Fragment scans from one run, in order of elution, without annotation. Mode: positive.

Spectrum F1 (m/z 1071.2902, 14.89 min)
243.024: 100 / 405.083: 56 / 567.134: 22 / 127.036: 14 / 98.987: 14 / 406.079: 10 /
244.027: 7 / 261.028: 6 / 423.094: 6 / 878.073: 5 / 261.139: 5 / 1049.181: 5 /
749.881: 5 / 195.002: 5 / 752.094: 5 / 606.288: 5 / 861.706: 5 / 534.652: 4

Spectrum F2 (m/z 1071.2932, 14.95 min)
243.026: 100 / 405.079: 74 / 567.131: 12 / 568.151: 9 / 225.025: 9 / 406.082: 9 /
387.081: 8 / 729.184: 7 / 622.043: 7 / 163.061: 7 / 145.048: 6 / 567.171: 6 /
891.237: 6 / 244.021: 6 / 325.105: 6 / 423.086: 6 / 868.878: 5 / 461.654: 5

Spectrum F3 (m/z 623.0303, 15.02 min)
623.031: 100 / 540.005: 92 / 558.017: 32 / 477.988: 31 / 475.993: 21 / 393.971: 20 /
455.987: 19 / 413.976: 13 / 331.955: 11 / 415.973: 11 / 541.009: 10 / 351.959: 8 /
457.981: 6 / 353.958: 5 / 269.936: 5 / 289.942: 5 / 395.963: 4 / 287.948: 4

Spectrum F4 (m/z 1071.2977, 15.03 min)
243.026: 100 / 405.084: 50 / 567.133: 16 / 729.188: 11 / 261.044: 7 / 225.010: 7 /
244.031: 6 / 98.983: 6

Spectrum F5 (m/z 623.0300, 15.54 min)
623.032: 100 / 540.006: 94 / 477.988: 37 / 558.015: 28 / 393.972: 21 / 475.994: 20 /
455.988: 19 / 415.972: 13 / 541.008: 12 / 331.952: 12 / 413.975: 12 / 457.984: 7 /
353.955: 6 / 351.963: 6 / 289.941: 5 / 287.946: 5 / 478.986: 5 / 269.937: 5

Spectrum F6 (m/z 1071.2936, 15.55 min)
243.026: 100 / 405.078: 60 / 567.128: 24 / 225.017: 11 / 261.042: 9 / 568.127: 9 /
195.003: 8 / 652.959: 7 / 850.272: 7 / 813.953: 7 / 951.526: 7 / 98.981: 7 /
207.107: 6 / 622.020: 6 / 145.053: 6 / 331.021: 6 / 748.924: 6 / 1069.246: 6

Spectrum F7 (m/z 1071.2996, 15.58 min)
243.026: 100 / 405.081: 46 / 406.087: 15 / 98.984: 14 / 567.124: 14 / 145.054: 13 /
682.852: 11 / 845.896: 10 / 823.125: 9 / 167.084: 9 / 407.084: 9 / 130.084: 7 /
143.117: 7 / 514.930: 7 / 180.094: 6 / 666.240: 6 / 996.783: 6 / 736.973: 6

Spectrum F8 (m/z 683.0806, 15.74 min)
622.029: 100 / 623.031: 20 / 540.005: 10 / 451.003: 4 / 344.282: 4

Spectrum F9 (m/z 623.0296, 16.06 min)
623.031: 100 / 540.006: 85 / 477.989: 33 / 558.014: 30 / 475.995: 20 / 455.987: 20 /
393.969: 19 / 413.976: 13 / 541.010: 12 / 331.953: 12 / 415.972: 11 / 351.959: 10 /
353.955: 5 / 289.942: 5 / 457.979: 5 / 373.962: 5 / 290.928: 4 / 287.947: 4

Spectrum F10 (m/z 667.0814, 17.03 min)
622.029: 100 / 623.037: 15 / 152.057: 14 / 540.005: 12 / 595.778: 7 / 178.071: 7 /
405.865: 7 / 345.080: 7 / 564.213: 6 / 177.000: 6 / 208.085: 6 / 319.070: 6 /
224.074: 6 / 647.058: 6 / 393.965: 5 / 346.164: 5 / 252.077: 5 / 351.979: 5

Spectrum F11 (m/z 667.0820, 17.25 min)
622.031: 100 / 623.039: 15 / 152.053: 15 / 266.931: 6 / 189.093: 6 / 135.029: 6 /
358.877: 6 / 372.935: 5 / 482.975: 5 / 481.894: 5 / 217.038: 5 / 186.074: 5 /
204.092: 5 / 454.789: 5 / 136.057: 4 / 335.848: 4 / 451.019: 4

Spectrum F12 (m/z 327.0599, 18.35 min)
136.060: 100 / 112.049: 74 / 137.056: 13 / 97.031: 12 / 282.137: 8 / 120.077: 8 /
166.051: 7 / 266.782: 7 / 188.031: 7 / 210.109: 7 / 138.071: 6 / 115.038: 6 /
152.066: 6 / 242.109: 6 / 180.074: 5 / 185.160: 5 / 195.137: 5 / 113.051: 5

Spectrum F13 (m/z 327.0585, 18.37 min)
136.062: 100 / 112.050: 57 / 176.995: 13 / 282.137: 10 / 156.082: 9 / 144.064: 7 /
113.051: 7 / 234.111: 6 / 281.065: 5 / 196.008: 5 / 267.150: 5 / 142.846: 5 /
179.045: 5 / 138.082: 5 / 149.069: 5 / 97.079: 5 / 264.122: 5 / 185.065: 5

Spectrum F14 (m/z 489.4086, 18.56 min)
444.349: 100 / 445.352: 43 / 489.415: 35 / 446.348: 13 / 181.053: 9 / 109.074: 8 /
302.029: 8 / 367.112: 8 / 444.225: 8 / 274.082: 7 / 211.155: 7 / 303.145: 7 /
301.108: 7 / 447.351: 7 / 156.097: 7 / 255.127: 7 / 142.937: 6 / 166.064: 6

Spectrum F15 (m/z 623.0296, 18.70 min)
623.032: 100 / 540.006: 90 / 558.017: 33 / 477.989: 31 / 393.970: 21 / 475.992: 20 /
455.987: 19 / 415.975: 15 / 331.953: 13 / 413.977: 12 / 541.008: 9 / 457.982: 8 /
351.961: 7 / 289.943: 7 / 353.955: 5 / 373.964: 5 / 391.975: 4 / 291.941: 4

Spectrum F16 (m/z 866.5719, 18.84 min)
563.502: 100 / 564.508: 39 / 304.070: 10 / 188.091: 10 / 268.059: 10 / 622.024: 9 /
444.986: 7 / 404.188: 7 / 828.725: 7 / 565.510: 6 / 572.235: 6 / 269.033: 6 /
224.085: 6 / 405.119: 6 / 563.171: 6 / 846.454: 6 / 238.998: 6 / 109.102: 6

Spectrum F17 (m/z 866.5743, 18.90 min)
563.501: 100 / 564.504: 22 / 565.510: 13 / 220.037: 7 / 830.551: 6 / 831.549: 5 /
188.091: 5 / 863.318: 5 / 429.078: 5 / 165.182: 4 / 567.495: 4

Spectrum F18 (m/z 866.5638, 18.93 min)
563.504: 100 / 564.501: 31 / 188.090: 14 / 220.048: 13 / 354.228: 12 / 783.542: 11 /
268.056: 10 / 565.514: 10 / 304.074: 9 / 227.068: 8 / 235.140: 8 / 830.539: 8 /
199.173: 8 / 727.160: 8 / 286.068: 7 / 565.477: 7 / 782.538: 7 / 213.158: 7

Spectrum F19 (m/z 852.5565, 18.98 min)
549.482: 100 / 551.502: 44 / 550.491: 38 / 304.089: 13 / 552.500: 13 / 188.089: 11 /
239.234: 10 / 709.484: 9 / 154.038: 8 / 625.313: 7 / 372.738: 7 / 529.297: 7 /
152.072: 7 / 852.565: 7 / 172.108: 7 / 361.031: 7 / 553.516: 7 / 306.081: 7

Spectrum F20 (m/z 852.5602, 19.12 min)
549.484: 100 / 551.495: 71 / 550.486: 37 / 552.499: 19 / 220.044: 14 / 268.054: 11 /
304.077: 9 / 132.068: 7 / 476.257: 7 / 291.149: 6 / 425.100: 6 / 181.081: 6 /
250.130: 6 / 652.435: 6 / 267.103: 6 / 768.489: 6 / 301.185: 5 / 163.060: 5

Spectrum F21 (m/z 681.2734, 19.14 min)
681.276: 100 / 591.276: 15 / 593.280: 7 / 333.199: 6 / 592.270: 6 / 635.267: 5 /
287.154: 4 / 589.273: 4 / 636.260: 4 / 335.217: 4 / 627.534: 3 / 99.003: 3 /
545.258: 3 / 336.007: 3 / 487.229: 3 / 415.080: 3 / 363.142: 3 / 678.428: 3

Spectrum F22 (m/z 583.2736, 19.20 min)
583.273: 100 / 558.013: 9 / 537.266: 6 / 131.047: 6 / 109.097: 5 / 581.338: 5 /
279.170: 5 / 421.126: 5 / 245.094: 5 / 117.080: 4 / 189.163: 4 / 581.226: 4 /
211.093: 4 / 434.074: 4 / 581.569: 4 / 344.173: 4 / 322.228: 4 / 252.205: 4

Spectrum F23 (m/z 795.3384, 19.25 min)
795.342: 100 / 705.355: 11 / 414.280: 7 / 248.068: 7 / 209.147: 6 / 253.104: 6 /
493.259: 5 / 317.196: 5 / 564.529: 5 / 793.501: 5 / 506.250: 5 / 629.286: 5 /
358.257: 4 / 252.099: 4 / 333.143: 4 / 363.197: 4 / 217.101: 4 / 553.187: 4

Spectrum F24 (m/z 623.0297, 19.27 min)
623.032: 100 / 540.007: 99 / 477.989: 43 / 558.017: 32 / 475.993: 26 / 393.970: 21 /
455.987: 21 / 415.971: 16 / 413.975: 16 / 331.955: 15 / 351.960: 12 / 541.010: 11 /
289.943: 8 / 457.983: 7 / 478.992: 7 / 291.939: 7 / 290.929: 6 / 395.968: 6

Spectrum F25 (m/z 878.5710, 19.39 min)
575.500: 100 / 577.520: 53 / 576.512: 26 / 188.092: 17 / 578.524: 14 / 304.078: 10 /
326.066: 9 / 265.253: 8 / 131.034: 8 / 265.108: 6 / 220.034: 6 / 135.116: 6 /
794.547: 5 / 268.057: 5 / 842.543: 4 / 109.091: 4

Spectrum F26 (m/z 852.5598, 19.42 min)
549.488: 100 / 551.500: 39 / 550.490: 36 / 552.511: 16 / 220.033: 8 / 768.504: 6 /
532.324: 5 / 188.092: 5 / 206.109: 5 / 754.503: 5 / 313.277: 4

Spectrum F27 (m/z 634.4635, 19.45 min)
634.466: 100 / 319.222: 15 / 380.244: 9 / 453.239: 7 / 268.125: 6 / 547.135: 6 /
337.096: 6 / 278.101: 6 / 160.002: 6 / 249.039: 6 / 305.128: 6 / 363.253: 5 /
265.245: 5 / 337.244: 5 / 154.045: 5 / 236.078: 5 / 234.076: 5 / 118.093: 5

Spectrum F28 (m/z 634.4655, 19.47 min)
634.470: 100 / 319.234: 15 / 115.076: 9 / 99.079: 6 / 617.467: 5 / 380.235: 5 /
307.318: 5 / 346.945: 5 / 198.152: 5 / 507.301: 5 / 414.287: 4 / 410.112: 4 /
115.051: 4 / 196.036: 4 / 381.408: 4 / 632.455: 4 / 125.096: 4 / 454.308: 4

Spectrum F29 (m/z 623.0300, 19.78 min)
623.032: 100 / 540.005: 96 / 477.988: 38 / 393.970: 27 / 558.016: 27 / 475.994: 27 /
455.986: 20 / 415.971: 15 / 413.975: 15 / 541.009: 14 / 351.957: 10 / 331.952: 9 /
289.944: 9 / 457.983: 6 / 274.933: 6 / 269.938: 5 / 287.951: 5 / 290.926: 5

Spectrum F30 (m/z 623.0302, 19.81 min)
623.032: 100 / 540.007: 75 / 558.018: 29 / 477.989: 28 / 393.972: 20 / 475.994: 20 /
455.988: 17 / 413.982: 11 / 415.972: 10 / 289.940: 9 / 351.956: 7 / 541.013: 7 /
331.956: 7 / 125.991: 5 / 274.932: 5 / 478.987: 5 / 457.985: 5 / 373.963: 5

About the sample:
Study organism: Colostethus panamansis
Acquired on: maXis
Sample: setting: ventral skin; extract: ethyl acetate; medium: R2A broth
Project: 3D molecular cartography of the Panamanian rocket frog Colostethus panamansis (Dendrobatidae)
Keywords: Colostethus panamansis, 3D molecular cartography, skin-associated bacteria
